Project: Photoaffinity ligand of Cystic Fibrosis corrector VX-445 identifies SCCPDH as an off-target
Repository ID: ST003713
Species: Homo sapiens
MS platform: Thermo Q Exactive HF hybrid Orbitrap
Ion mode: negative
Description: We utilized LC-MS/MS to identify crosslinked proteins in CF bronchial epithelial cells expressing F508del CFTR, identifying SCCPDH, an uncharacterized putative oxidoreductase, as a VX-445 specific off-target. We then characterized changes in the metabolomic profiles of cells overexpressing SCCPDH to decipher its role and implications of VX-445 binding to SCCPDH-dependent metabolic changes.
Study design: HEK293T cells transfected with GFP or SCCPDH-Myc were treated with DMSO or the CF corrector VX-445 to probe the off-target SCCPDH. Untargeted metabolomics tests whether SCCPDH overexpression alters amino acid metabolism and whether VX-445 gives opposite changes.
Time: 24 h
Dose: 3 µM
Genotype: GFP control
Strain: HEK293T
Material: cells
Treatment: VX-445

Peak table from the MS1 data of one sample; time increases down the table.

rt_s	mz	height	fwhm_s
604	335.063	3.6e4	5
605	438.996	3.4e4	9
605	116.025	2.6e4	104
605	116.928	6.8e4	4
605	341.019	6.7e4	9
605	356.999	6.3e4	8
607	112.985	2.1e5	3
608	91.030	2.8e4	29
610	191.019	2.0e5	5
610	207.044	2.6e4	7
611	314.906	3.9e4	13
612	132.867	6.0e4	13
612	533.106	4.9e4	6
612	194.946	1.1e5	13
612	164.956	3.7e4	13
612	412.882	2.6e4	12
612	134.865	2.8e4	14
613	216.928	5.0e4	11
613	338.067	3.7e4	5
614	134.864	3.7e4	15
615	191.019	1.6e5	4
616	445.053	2.7e4	5
617	194.946	8.1e4	2
617	558.065	7.5e4	6
618	130.983	5.4e4	1
619	116.928	8.7e4	13
619	232.932	2.2e4	13
619	132.980	3.4e4	1
620	114.988	1.3e5	1
620	106.041	4.3e4	5
620	235.926	3.7e4	39
620	158.973	2.6e4	3
620	392.905	2.2e4	4
621	132.980	8.0e4	2
621	289.949	5.0e4	3
621	262.930	3.6e4	3
621	175.968	3.0e4	6
621	226.966	4.0e4	9
621	158.974	3.5e4	1
621	158.983	3.0e4	7
621	304.909	2.6e4	7
621	112.985	1.5e5	1
621	160.982	1.1e5	2
621	134.046	7.9e4	4
621	278.925	4.6e4	13
622	78.959	2.1e5	1
622	500.920	3.7e4	6
622	742.802	3.0e4	6
622	78.959	2.1e5	1
622	112.985	1.6e5	3
622	387.940	5.9e4	8
622	173.926	3.5e4	7
623	86.994	5.1e4	7
623	427.499	2.7e4	4
623	275.957	5.2e4	6
623	276.954	3.0e4	7
623	144.923	2.3e4	10
623	386.939	1.7e5	6
623	210.950	1.1e5	9
623	388.937	6.6e4	6
623	789.034	3.2e4	5
623	120.954	2.9e4	9
623	70.999	2.6e4	3
623	371.009	2.6e4	4
623	337.520	2.3e4	5
624	336.521	1.6e5	5
624	393.511	7.9e4	3
624	404.496	4.7e4	4
624	148.949	4.0e4	10
624	726.012	3.5e4	4
624	677.029	3.4e4	5
624	430.476	3.3e4	4
624	262.912	3.1e4	6
624	78.959	2.1e5	2
624	617.060	1.7e5	4
624	651.048	3.3e4	5
624	330.877	2.4e4	4
624	115.989	1.0e5	7
624	370.508	8.1e4	3
624	704.042	5.4e4	4
624	392.896	4.1e4	4
624	396.489	3.5e4	4
624	431.475	2.5e4	2
624	397.488	2.4e4	3
624	685.536	2.2e4	2
625	210.940	1.8e5	4
625	102.988	6.4e4	8
625	666.045	4.0e4	4
625	278.915	1.5e5	4
625	788.031	6.6e4	5
625	288.937	4.4e4	9
625	164.944	8.8e4	11
625	194.927	6.7e4	3
625	192.939	3.5e4	9
625	120.944	3.3e4	4
625	151.521	3.0e4	6
625	422.471	2.3e4	2
625	100.933	6.8e4	8
625	262.902	4.0e4	3
625	146.938	3.1e4	48
625	628.057	2.5e4	7
626	116.928	1.0e5	7
626	136.939	7.7e4	4
626	97.959	4.2e4	4
626	506.876	2.3e4	6
626	78.959	2.2e5	3
626	97.959	3.6e4	3
626	362.507	3.2e4	2
626	194.927	5.4e4	1
627	134.046	8.8e4	7
627	349.054	2.7e4	7
628	116.928	9.3e4	5
628	202.072	3.3e4	13
628	78.959	2.0e5	2
628	112.985	1.6e5	2
628	248.078	5.1e4	11
630	112.985	1.6e5	1
630	134.046	7.2e4	2
631	132.867	5.7e4	5
632	112.985	1.6e5	2
632	134.046	7.1e4	5
633	116.928	7.4e4	2
634	259.022	2.2e5	6
634	132.867	6.1e4	3
634	116.928	7.6e4	18
636	191.019	4.8e4	4
636	232.932	2.4e4	16
640	132.867	6.9e4	10
641	95.025	3.0e4	47
641	91.030	2.7e4	27
643	96.960	1.7e5	10
643	191.019	1.6e5	4
643	134.046	6.8e4	10
645	587.031	4.8e4	8
645	78.959	2.3e5	17
645	112.985	2.0e5	24
646	158.978	1.9e5	3
646	90.010	5.7e4	34
646	191.019	1.9e5	4
646	231.932	5.5e4	27
646	350.103	4.0e4	6
647	196.894	3.0e4	24
647	685.009	2.6e4	8
648	241.059	3.1e4	33
650	134.047	6.7e4	7
650	132.867	5.8e4	4
651	536.069	3.0e4	5
651	78.959	2.3e5	11
651	132.867	5.8e4	6
652	164.956	3.3e4	32
652	216.928	3.3e4	22
652	116.928	6.4e4	13
655	353.005	8.4e4	7
655	194.946	5.4e4	29
655	176.935	3.1e4	30
655	111.008	2.4e4	14
656	588.076	1.7e5	6
657	134.046	6.9e4	12
657	524.940	2.7e4	40
657	614.144	2.3e4	5
658	633.128	5.4e4	7
658	731.107	2.3e4	7
658	78.959	2.2e5	2
658	308.978	3.6e4	28
658	195.051	4.1e4	30
659	402.995	1.6e5	25
659	709.124	4.7e4	6
659	649.092	2.6e4	6
660	111.008	2.9e4	7
661	146.961	5.7e4	18
661	106.041	5.6e4	2
662	78.959	2.2e5	3
663	112.985	1.9e5	18
664	146.960	8.3e4	3
665	116.928	6.3e4	4
665	91.030	2.4e4	11
665	278.899	2.5e4	64
666	175.959	8.1e4	2
667	178.948	7.1e4	3
668	134.046	6.2e4	2
669	304.914	2.4e5	9
669	89.024	2.3e5	3
669	178.948	8.6e4	2
669	208.917	3.6e4	19
669	242.943	3.2e4	46
669	502.860	2.4e4	9
669	134.047	6.8e4	8
670	118.965	6.7e4	3
670	107.025	4.4e4	41
670	91.030	2.7e4	8
670	564.831	2.6e4	7
670	434.872	6.5e4	7
670	164.927	4.3e4	21
670	440.838	3.6e4	9
670	176.952	2.7e4	11
670	116.928	4.6e4	2
670	104.025	4.1e4	73
670	226.927	8.8e4	30
671	118.965	6.5e4	5
671	310.880	5.9e4	15
